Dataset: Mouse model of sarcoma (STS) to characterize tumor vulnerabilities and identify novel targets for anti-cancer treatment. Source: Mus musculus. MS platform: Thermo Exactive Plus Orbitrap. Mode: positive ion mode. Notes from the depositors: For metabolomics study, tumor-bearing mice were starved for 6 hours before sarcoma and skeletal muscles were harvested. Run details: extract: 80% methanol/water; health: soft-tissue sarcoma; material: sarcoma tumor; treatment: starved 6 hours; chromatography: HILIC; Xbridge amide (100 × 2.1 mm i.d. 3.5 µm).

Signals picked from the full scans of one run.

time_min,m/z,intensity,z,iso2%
2.92,538.387,4.6e5,1,6
2.92,116.071,1.1e5,-,-
2.92,479.297,1.1e5,-,-
2.92,562.327,1.0e5,1,-
2.92,578.419,6.2e4,1,-
2.92,852.554,6.1e4,-,-
2.92,466.353,5.2e4,-,-
2.94,104.071,9.1e4,-,-
2.94,436.283,3.6e4,-,-
2.94,150.027,2.9e4,-,-
2.96,113.035,1.1e5,-,-
2.96,104.104,2.9e4,-,-
2.97,127.050,3.0e5,-,-
2.97,508.341,1.3e5,1,-
2.97,330.264,4.5e4,-,-
2.99,124.084,2.1e5,-,-
2.99,478.330,1.4e5,-,-
2.99,340.249,8.2e4,1,-
2.99,124.335,6.3e4,-,-
2.99,71.071,4.2e4,-,-
2.99,507.325,3.6e4,-,-
2.99,495.975,3.4e4,-,-
2.99,883.558,3.0e4,-,-
2.99,506.324,2.8e4,-,-
2.99,258.110,2.6e4,-,-
3.01,136.039,3.9e5,-,-
3.01,534.296,2.4e5,1,-
3.01,802.538,1.7e5,1,-
3.01,505.307,5.5e4,-,-
3.01,235.170,5.2e4,-,-
3.01,165.051,4.0e4,-,-
3.01,124.210,2.8e4,-,-
3.01,800.577,2.3e4,-,-
3.03,786.507,9.1e4,1,-
3.03,504.306,8.0e4,-,-
3.03,516.306,4.9e4,-,-
3.03,170.013,4.2e4,-,-
3.03,428.338,3.6e4,-,-
3.03,726.507,3.1e4,-,-
3.03,673.527,2.7e4,-,-
